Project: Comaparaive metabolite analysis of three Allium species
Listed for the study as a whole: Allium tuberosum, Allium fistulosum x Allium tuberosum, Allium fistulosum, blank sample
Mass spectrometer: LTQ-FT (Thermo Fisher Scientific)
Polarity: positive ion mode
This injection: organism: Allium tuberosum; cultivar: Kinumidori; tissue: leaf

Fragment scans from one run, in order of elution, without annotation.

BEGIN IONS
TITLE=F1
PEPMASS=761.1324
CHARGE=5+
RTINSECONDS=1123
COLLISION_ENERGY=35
731.732 83
735.339 59
738.597 31
741.326 26
745.744 33
747.194 38
748.897 85
750.750 83
752.163 27
902.010 33
914.153 47
914.768 39
918.836 100
923.214 40
END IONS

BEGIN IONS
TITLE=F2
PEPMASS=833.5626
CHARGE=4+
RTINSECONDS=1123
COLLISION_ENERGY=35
800.746 29
804.804 32
817.514 78
821.749 100
1020.237 31
1023.620 38
1028.814 94
1029.673 85
1058.049 28
1060.911 35
1067.007 67
1072.664 86
1078.024 65
1078.824 31
END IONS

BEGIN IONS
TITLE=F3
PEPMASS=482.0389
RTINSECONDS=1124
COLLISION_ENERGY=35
318.964 6
349.045 7
350.063 10
379.031 16
417.794 6
422.968 21
436.030 4
440.438 25
441.074 100
445.270 7
446.019 9
458.337 4
463.315 12
463.980 34
END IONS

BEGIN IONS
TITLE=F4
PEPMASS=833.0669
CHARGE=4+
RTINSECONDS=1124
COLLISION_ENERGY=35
793.341 25
817.547 54
821.574 41
1013.841 26
1017.077 25
1019.605 36
1023.074 50
1028.841 90
1029.559 54
1066.333 38
1067.145 82
1072.144 35
1072.888 79
1078.123 100
END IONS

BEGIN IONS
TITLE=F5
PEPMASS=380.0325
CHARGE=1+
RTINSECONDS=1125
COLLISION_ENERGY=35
311.972 100
END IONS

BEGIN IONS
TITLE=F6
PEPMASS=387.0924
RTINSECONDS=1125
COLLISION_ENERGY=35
167.110 18
177.125 15
325.239 10
339.065 12
340.091 11
343.051 7
350.112 4
351.013 73
353.093 9
353.989 68
355.788 46
368.765 79
371.214 21
371.943 100
END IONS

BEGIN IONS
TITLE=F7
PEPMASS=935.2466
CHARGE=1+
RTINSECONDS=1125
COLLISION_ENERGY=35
286.178 59
408.829 21
426.937 37
483.707 40
549.195 48
772.945 39
833.622 35
834.227 40
838.670 100
863.267 19
887.031 27
899.216 89
906.604 37
916.396 32
END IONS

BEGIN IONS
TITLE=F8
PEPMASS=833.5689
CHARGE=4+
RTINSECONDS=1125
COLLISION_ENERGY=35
800.292 27
817.420 49
821.483 48
822.165 31
1020.456 28
1023.859 28
1028.543 32
1029.220 100
1029.909 29
1066.659 44
1067.544 28
1072.801 62
1077.947 36
1078.604 29
END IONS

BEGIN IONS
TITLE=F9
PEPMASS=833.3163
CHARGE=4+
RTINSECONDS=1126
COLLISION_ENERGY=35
793.764 29
805.216 28
817.708 36
821.511 32
1019.978 43
1023.137 27
1028.683 34
1029.378 100
1060.859 29
1066.623 51
1072.177 32
1072.956 59
1077.868 29
1078.507 35
END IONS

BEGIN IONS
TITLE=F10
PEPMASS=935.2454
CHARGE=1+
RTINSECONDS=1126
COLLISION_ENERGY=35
287.085 21
412.964 25
466.348 13
549.149 31
593.131 15
652.789 13
715.156 18
755.016 16
772.975 23
833.071 100
834.040 28
838.568 52
914.691 87
916.585 52
END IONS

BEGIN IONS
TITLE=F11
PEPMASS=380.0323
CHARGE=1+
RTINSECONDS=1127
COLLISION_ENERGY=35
251.017 9
311.250 18
311.953 100
END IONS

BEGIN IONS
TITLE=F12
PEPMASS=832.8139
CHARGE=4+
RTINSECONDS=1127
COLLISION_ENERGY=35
800.413 26
804.827 44
817.316 50
821.666 33
1019.936 42
1023.093 38
1029.029 100
1057.692 31
1060.915 31
1063.261 19
1066.780 60
1072.479 59
1073.169 22
1078.344 50
END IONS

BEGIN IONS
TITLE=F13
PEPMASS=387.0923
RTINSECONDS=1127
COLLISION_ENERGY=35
167.149 15
177.126 11
211.015 5
325.333 8
339.045 11
340.010 12
351.014 73
353.026 9
353.970 63
355.313 9
355.923 39
368.783 78
371.107 18
371.949 100
END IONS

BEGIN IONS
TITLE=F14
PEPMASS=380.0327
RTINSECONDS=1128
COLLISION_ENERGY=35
209.050 5
251.100 37
305.113 5
311.176 16
311.961 100
END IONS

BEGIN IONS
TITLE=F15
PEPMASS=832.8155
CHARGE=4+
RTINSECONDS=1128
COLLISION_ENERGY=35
800.441 42
804.779 44
817.408 90
821.752 60
1019.587 29
1020.444 38
1022.907 32
1028.740 51
1029.578 100
1066.454 39
1067.222 31
1072.886 95
1078.117 70
1078.889 32
END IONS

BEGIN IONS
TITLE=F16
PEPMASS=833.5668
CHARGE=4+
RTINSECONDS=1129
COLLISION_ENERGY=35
792.981 24
805.050 37
817.437 75
821.898 82
1014.158 23
1019.835 27
1023.053 24
1029.143 100
1030.036 52
1057.423 31
1061.386 25
1067.004 64
1072.862 89
1078.470 72
END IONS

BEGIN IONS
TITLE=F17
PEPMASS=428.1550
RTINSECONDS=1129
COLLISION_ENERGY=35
134.071 19
176.089 47
266.199 31
296.102 22
297.175 27
315.222 25
326.056 21
384.188 22
409.970 100
411.089 17
412.177 38
413.169 31
415.024 17
418.926 28
END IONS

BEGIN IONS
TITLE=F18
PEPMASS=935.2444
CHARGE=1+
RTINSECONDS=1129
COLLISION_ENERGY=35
449.043 43
459.281 36
461.887 31
493.890 33
521.136 44
549.456 66
601.156 25
642.230 79
720.327 27
764.848 42
772.303 28
833.359 98
919.053 61
920.736 100
END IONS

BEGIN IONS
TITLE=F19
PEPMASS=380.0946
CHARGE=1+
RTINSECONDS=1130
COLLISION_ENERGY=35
177.087 5
208.989 11
233.964 5
251.010 100
305.066 11
311.918 28
END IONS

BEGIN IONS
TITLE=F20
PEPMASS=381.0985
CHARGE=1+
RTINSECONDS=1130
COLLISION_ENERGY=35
176.992 5
178.064 3
208.906 9
209.978 9
234.100 4
235.083 5
251.067 63
252.072 100
305.136 4
306.108 14
312.067 8
312.971 18
362.919 3
END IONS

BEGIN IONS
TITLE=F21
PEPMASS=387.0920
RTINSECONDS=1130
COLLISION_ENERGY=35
167.167 8
225.092 5
325.308 9
338.985 9
339.941 20
343.143 10
351.010 78
353.183 12
354.093 81
355.904 52
367.669 7
368.832 91
371.039 34
371.985 100
END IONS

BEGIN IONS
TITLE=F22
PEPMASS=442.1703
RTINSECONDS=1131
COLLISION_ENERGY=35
232.012 8
280.090 52
295.032 11
312.781 8
368.431 12
380.672 9
382.250 8
396.175 13
398.264 8
405.942 26
416.690 12
423.967 100
425.855 8
426.988 40
END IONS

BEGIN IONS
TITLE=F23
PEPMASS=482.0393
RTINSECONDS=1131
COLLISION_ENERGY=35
319.032 4
349.236 3
350.066 8
378.880 8
423.001 17
435.821 7
440.912 100
445.879 6
463.758 29
END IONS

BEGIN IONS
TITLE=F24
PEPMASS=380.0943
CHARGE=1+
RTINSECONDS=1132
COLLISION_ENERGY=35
177.053 5
209.094 9
233.890 5
251.034 100
305.138 14
311.995 5
END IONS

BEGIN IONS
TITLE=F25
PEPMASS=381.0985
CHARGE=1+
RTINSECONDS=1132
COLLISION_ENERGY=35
177.064 5
208.965 11
210.057 8
235.042 4
251.062 58
252.043 100
305.054 4
305.995 13
313.047 4
363.102 4
END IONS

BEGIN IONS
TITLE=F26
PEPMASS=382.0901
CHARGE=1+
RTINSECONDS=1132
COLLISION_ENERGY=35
177.132 3
208.979 3
210.132 4
211.106 12
235.803 6
251.011 17
252.208 28
253.048 100
307.053 14
313.919 4
END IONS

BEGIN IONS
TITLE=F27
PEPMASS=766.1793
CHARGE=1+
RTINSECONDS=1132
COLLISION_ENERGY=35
328.223 30
352.027 23
359.990 18
385.881 19
434.163 71
528.097 21
540.228 19
568.056 35
603.961 44
627.466 22
678.045 33
694.196 100
722.433 17
748.167 59
END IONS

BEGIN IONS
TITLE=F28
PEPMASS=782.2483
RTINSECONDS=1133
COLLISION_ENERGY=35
380.351 20
401.995 43
403.169 58
420.119 18
549.923 22
560.976 32
616.087 23
651.827 37
652.834 57
660.324 18
661.055 25
698.107 30
746.221 25
764.122 100
END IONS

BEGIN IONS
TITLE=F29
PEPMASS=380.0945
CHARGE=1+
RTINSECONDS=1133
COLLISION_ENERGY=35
177.046 5
209.065 12
233.950 5
251.044 100
305.094 12
END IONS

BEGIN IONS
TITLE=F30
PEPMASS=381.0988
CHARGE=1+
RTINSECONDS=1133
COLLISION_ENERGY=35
177.176 4
178.015 3
208.976 11
209.952 8
234.985 4
251.009 56
251.998 100
306.126 12
END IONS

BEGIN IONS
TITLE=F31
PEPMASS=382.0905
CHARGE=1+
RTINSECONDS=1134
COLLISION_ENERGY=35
211.092 12
236.026 5
251.087 20
252.126 29
253.049 100
307.050 10
END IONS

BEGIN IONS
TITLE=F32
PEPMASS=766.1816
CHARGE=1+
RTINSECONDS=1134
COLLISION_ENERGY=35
308.352 12
434.017 100
451.737 10
458.244 10
468.931 17
534.933 13
598.212 10
608.352 29
646.957 12
670.079 20
691.906 10
704.432 10
730.415 11
747.820 68
END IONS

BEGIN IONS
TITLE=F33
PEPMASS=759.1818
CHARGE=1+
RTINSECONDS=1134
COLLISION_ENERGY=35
251.021 9
380.113 100
END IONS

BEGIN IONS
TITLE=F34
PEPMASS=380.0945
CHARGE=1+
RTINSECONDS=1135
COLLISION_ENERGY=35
177.120 6
208.951 12
233.958 5
251.002 100
304.963 11
END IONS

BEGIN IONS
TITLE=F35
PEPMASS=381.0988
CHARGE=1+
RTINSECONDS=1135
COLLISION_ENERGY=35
177.056 4
178.092 3
208.948 11
209.972 9
234.106 4
235.108 4
251.039 56
252.137 100
305.022 3
306.075 14
END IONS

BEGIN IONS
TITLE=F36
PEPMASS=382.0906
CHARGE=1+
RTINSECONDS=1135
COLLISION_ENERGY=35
179.158 3
211.004 12
236.026 4
251.068 12
253.063 100
307.073 12
END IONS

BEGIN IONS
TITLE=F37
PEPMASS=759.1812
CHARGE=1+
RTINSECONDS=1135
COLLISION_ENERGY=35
251.046 8
380.132 100
END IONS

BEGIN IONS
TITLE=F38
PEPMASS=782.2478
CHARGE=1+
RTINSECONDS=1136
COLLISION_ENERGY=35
380.176 13
401.959 37
403.097 27
404.103 15
433.982 31
558.095 14
586.601 14
602.207 12
620.251 23
652.018 20
653.033 14
746.079 13
763.014 53
764.048 100
END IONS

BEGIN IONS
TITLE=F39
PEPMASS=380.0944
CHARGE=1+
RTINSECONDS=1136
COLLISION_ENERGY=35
177.123 4
208.993 11
233.945 4
250.981 100
305.099 12
END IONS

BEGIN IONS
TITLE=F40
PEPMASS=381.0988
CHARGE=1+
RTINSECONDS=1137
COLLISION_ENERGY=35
177.145 5
208.975 13
209.963 10
233.938 3
234.992 4
251.053 63
252.032 100
305.179 4
306.106 16
END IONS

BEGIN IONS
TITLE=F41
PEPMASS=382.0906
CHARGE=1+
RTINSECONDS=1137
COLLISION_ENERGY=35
177.022 3
179.112 3
210.974 13
235.960 4
250.979 18
252.192 29
253.042 100
307.041 12
363.964 3
END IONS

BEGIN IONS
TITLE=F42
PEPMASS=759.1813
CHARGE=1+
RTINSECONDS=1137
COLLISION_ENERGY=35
251.079 8
380.039 100
END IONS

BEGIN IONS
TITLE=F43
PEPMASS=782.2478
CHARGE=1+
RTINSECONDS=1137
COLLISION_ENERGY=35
399.931 23
402.170 76
403.130 21
404.131 33
434.086 97
435.937 36
635.708 53
653.080 88
654.213 20
660.017 23
746.127 30
763.017 90
764.070 100
767.318 43
END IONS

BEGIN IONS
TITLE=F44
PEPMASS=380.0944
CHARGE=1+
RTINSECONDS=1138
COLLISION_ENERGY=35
177.115 6
208.936 11
233.987 4
251.005 100
305.075 13
END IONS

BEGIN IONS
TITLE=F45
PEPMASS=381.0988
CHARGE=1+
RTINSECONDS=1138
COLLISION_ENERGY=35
177.060 4
208.951 11
210.027 9
233.899 3
235.040 4
251.087 62
252.049 100
305.138 4
306.070 14
363.007 4
END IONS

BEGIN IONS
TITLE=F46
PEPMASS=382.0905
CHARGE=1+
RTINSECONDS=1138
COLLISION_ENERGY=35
177.129 3
211.071 12
236.009 5
251.008 17
252.152 26
253.051 100
307.031 12
END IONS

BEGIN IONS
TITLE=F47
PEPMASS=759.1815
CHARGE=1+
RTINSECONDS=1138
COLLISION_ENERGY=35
251.002 9
380.097 100
END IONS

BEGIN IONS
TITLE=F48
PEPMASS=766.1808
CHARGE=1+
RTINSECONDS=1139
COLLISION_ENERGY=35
404.220 22
433.962 26
449.361 22
553.813 22
559.515 94
571.174 21
603.880 25
646.183 36
673.995 22
726.944 29
730.373 30
747.646 100
748.308 40
749.416 24
END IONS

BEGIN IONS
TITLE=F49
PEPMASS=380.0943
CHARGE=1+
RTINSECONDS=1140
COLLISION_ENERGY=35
177.011 4
209.051 9
234.041 5
251.032 100
305.039 10
END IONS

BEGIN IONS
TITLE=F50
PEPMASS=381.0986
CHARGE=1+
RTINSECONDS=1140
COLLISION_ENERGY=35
177.092 5
208.914 10
210.018 7
233.931 3
235.053 4
251.018 62
252.007 100
305.206 5
306.137 14
362.984 4
END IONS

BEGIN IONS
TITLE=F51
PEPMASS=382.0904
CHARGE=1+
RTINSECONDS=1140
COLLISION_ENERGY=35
211.055 11
235.911 5
251.092 12
252.191 20
253.035 100
306.874 14
314.101 5
END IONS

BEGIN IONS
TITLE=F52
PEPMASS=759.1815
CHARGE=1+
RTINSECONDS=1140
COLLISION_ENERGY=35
237.145 4
266.155 5
281.032 7
281.964 11
359.403 5
380.186 100
503.209 4
561.308 7
566.315 4
582.716 6
583.321 4
677.657 4
734.784 8
741.252 10
END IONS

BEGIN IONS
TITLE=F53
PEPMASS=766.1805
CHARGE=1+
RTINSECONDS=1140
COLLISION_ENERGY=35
548.164 16
549.493 42
551.343 23
554.399 15
563.626 23
603.301 18
613.211 23
702.168 13
729.580 24
737.329 26
746.296 84
748.195 69
748.984 24
749.602 100
END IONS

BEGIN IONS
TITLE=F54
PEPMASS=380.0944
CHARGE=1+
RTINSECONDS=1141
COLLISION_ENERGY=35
177.066 4
209.035 13
233.998 5
251.012 100
304.959 13
311.989 4
END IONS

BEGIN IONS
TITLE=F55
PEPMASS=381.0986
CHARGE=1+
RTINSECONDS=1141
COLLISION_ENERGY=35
177.137 5
208.956 12
210.031 9
235.082 4
251.013 61
252.028 100
305.118 5
306.153 15
312.987 6
363.041 4
END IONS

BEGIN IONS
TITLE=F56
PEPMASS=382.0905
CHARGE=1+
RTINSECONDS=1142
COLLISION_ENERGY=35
177.052 3
209.036 3
211.097 12
236.010 4
251.075 19
252.161 29
253.023 100
306.198 4
307.042 11
313.970 7
364.105 3
END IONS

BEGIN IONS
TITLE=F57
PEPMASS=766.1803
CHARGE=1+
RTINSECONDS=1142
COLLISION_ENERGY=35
339.361 40
347.149 45
433.968 35
487.311 38
518.006 35
580.090 27
592.331 55
604.151 100
645.389 38
704.629 50
721.347 51
730.308 52
747.131 78
748.349 36
END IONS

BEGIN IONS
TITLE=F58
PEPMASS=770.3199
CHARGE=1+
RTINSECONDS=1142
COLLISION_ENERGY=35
289.154 40
407.442 40
444.312 40
525.432 28
578.220 60
605.049 34
642.233 27
647.241 43
649.779 25
656.512 57
705.582 56
731.121 55
751.989 100
753.559 27
END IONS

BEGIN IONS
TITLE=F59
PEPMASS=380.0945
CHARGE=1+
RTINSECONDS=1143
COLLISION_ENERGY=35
177.132 5
209.068 12
233.998 4
250.999 100
305.105 11
311.979 11
END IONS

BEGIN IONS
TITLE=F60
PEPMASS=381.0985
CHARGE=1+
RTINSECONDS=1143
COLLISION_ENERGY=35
177.097 4
178.143 3
208.977 11
210.007 8
233.941 4
235.011 4
251.054 62
252.064 100
305.162 4
306.097 15
312.009 3
313.021 13
END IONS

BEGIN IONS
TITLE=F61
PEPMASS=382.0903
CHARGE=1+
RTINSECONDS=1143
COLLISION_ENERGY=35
177.099 4
211.027 11
236.021 4
251.038 16
252.154 31
253.044 100
306.130 3
307.123 13
314.064 13
END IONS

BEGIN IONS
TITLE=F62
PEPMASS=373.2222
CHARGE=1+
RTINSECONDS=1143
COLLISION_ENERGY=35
193.197 44
211.204 100
235.057 5
250.204 4
253.166 10
311.131 6
313.091 14
319.197 7
329.366 6
337.231 17
343.075 4
350.111 5
355.141 66
357.097 35
END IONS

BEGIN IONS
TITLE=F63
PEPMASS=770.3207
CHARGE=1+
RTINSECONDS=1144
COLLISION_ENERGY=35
303.303 24
438.005 17
521.204 14
589.786 31
591.488 15
607.730 15
666.463 26
669.884 27
695.783 15
712.637 29
733.184 27
738.969 16
745.877 15
752.144 100
END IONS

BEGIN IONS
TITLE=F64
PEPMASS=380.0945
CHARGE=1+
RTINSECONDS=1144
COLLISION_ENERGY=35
177.143 4
208.991 12
234.044 5
251.048 100
305.069 10
311.888 17
END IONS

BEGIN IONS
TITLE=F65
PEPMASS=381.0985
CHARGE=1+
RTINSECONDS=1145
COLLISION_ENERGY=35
112.124 3
177.132 6
208.958 14
210.003 8
233.949 4
235.093 4
251.075 100
252.026 99
304.962 7
306.038 17
312.021 6
313.065 20
363.083 4
END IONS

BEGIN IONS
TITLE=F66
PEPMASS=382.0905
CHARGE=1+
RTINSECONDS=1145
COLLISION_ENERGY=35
177.173 3
211.103 13
236.027 5
250.985 20
252.068 32
253.024 100
306.156 5
307.040 13
313.882 23
363.980 4
END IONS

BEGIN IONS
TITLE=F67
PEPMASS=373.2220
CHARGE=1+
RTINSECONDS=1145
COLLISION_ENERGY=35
175.199 10
193.200 20
211.151 100
337.099 5
355.143 12
END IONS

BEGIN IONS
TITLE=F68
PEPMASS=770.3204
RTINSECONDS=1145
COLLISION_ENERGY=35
385.216 51
441.154 44
483.808 90
545.110 46
579.562 50
616.439 69
665.224 43
680.291 55
688.733 56
698.438 88
713.115 100
726.069 73
741.015 48
745.062 48
END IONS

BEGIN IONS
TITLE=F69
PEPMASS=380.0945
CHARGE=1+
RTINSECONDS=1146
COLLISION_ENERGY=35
177.125 4
208.958 13
233.997 5
250.971 100
305.093 11
311.896 25
END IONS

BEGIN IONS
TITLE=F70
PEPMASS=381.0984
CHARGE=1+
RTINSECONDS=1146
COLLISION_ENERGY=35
177.057 6
178.089 4
208.956 12
210.043 9
233.948 5
234.939 5
251.071 86
252.023 100
305.013 5
306.033 16
311.963 8
312.952 31
363.088 5
END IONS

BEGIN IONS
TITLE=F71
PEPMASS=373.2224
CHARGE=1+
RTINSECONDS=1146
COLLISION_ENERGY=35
175.210 10
193.229 17
211.118 100
355.116 8
END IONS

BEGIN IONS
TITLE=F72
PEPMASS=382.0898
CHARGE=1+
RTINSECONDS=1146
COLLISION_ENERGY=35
211.095 12
236.032 5
251.055 13
252.166 20
253.041 100
306.237 4
307.082 12
314.027 32
364.119 4
END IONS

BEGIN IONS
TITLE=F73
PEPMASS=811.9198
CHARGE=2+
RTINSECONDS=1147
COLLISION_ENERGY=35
666.287 12
680.261 48
681.014 19
723.059 16
736.817 100
737.508 41
788.318 15
789.050 11
793.679 11
802.254 9
1164.505 7
1165.504 17
1166.571 7
1222.563 7
END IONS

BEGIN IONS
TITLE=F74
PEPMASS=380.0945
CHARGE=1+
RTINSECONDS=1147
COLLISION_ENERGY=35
177.140 5
208.940 12
234.113 4
251.042 100
305.008 11
311.948 40
END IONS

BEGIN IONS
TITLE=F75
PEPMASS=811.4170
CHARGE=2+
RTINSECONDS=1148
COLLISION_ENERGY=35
666.059 11
680.070 47
681.021 12
722.607 14
736.563 100
737.500 24
788.105 15
793.209 8
794.136 5
801.674 6
1065.459 7
1164.537 17
1165.605 11
1221.523 6
END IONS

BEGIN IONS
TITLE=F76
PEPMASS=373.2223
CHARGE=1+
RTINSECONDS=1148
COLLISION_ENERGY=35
108.934 3
137.118 5
155.197 6
193.186 23
211.226 100
311.133 6
313.281 6
322.132 4
341.182 4
345.082 5
354.959 33
357.075 17
END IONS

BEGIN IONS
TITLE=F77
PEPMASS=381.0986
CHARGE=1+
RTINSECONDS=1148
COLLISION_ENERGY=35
177.082 4
208.997 10
210.073 8
234.024 5
235.063 5
251.067 57
252.061 100
306.168 16
311.941 16
312.944 48
362.959 4
END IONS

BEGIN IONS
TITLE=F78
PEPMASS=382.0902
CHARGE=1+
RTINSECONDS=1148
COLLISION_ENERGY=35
211.014 12
236.011 5
251.073 16
252.099 22
253.052 100
307.006 12
314.045 49
364.051 4
END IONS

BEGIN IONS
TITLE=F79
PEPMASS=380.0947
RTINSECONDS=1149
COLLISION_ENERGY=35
177.068 5
208.997 11
233.849 5
251.063 100
305.076 10
311.921 49
END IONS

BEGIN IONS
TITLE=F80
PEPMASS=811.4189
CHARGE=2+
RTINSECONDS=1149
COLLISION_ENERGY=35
666.117 13
680.093 48
680.954 10
722.737 14
736.586 100
737.527 18
788.127 20
793.168 8
794.151 5
801.765 8
1065.477 7
1164.591 17
1165.625 8
1221.543 8
END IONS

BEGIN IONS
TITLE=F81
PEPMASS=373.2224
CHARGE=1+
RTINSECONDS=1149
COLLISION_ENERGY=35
109.064 4
155.030 4
175.202 8
193.234 20
211.165 100
311.078 7
313.190 5
355.068 19
357.142 4
END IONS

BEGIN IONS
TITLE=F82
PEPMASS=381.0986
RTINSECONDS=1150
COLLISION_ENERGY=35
177.085 5
178.150 3
208.987 11
210.016 9
233.845 4
234.972 5
251.081 61
252.042 100
305.102 4
306.146 13
311.943 24
312.925 67
363.019 5
END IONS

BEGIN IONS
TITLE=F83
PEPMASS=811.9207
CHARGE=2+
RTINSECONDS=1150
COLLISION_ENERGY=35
666.286 12
680.265 46
681.075 22
722.898 11
736.845 100
737.583 35
788.403 15
789.182 10
793.713 11
802.223 9
1066.536 7
1164.593 7
1165.543 16
1222.579 8
END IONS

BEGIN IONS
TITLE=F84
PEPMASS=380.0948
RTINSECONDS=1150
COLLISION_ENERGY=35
177.093 4
209.045 11
233.913 5
251.063 100
305.043 12
311.931 69
END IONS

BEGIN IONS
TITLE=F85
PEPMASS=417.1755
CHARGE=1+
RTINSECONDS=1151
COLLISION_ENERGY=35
172.894 54
220.881 50
255.029 45
300.341 36
308.866 47
329.002 59
341.882 63
348.891 40
352.667 41
357.127 42
385.207 41
399.178 100
400.976 93
402.127 67
END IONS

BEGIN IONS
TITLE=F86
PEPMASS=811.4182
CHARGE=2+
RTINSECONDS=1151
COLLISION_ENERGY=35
665.778 7
666.603 10
680.103 48
681.021 11
722.733 15
736.616 100
737.541 25
787.797 10
788.475 13
793.252 9
1065.493 9
1164.549 18
1165.600 12
1221.569 6
END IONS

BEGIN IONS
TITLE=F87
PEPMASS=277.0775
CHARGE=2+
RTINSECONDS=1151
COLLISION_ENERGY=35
175.062 18
204.986 13
206.986 32
210.993 35
217.036 63
221.065 20
231.123 47
232.943 17
235.179 44
241.389 19
249.112 16
259.137 35
260.071 100
260.847 25
END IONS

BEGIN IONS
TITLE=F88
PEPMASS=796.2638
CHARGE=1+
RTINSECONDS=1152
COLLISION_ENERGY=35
303.261 28
311.960 23
313.123 28
471.994 43
511.877 64
532.055 22
587.127 22
605.162 22
616.343 31
622.984 53
624.542 19
746.338 37
761.541 59
778.219 100
END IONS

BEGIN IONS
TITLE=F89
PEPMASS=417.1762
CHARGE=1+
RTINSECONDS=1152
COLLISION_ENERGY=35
221.113 22
277.212 15
285.159 25
297.068 16
309.173 79
311.090 20
325.329 21
343.866 62
371.199 37
390.148 23
398.995 100
400.939 61
402.925 26
408.072 22
END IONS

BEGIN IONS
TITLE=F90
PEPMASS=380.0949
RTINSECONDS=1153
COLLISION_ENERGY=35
177.047 5
208.994 13
233.978 4
250.991 88
305.008 10
311.939 100
END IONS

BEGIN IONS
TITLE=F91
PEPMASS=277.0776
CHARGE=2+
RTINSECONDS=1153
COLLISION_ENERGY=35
175.108 58
205.101 34
211.128 20
216.969 69
219.137 28
231.152 60
234.846 27
235.969 25
248.980 41
258.111 28
259.173 85
260.124 100
261.077 61
267.688 20
END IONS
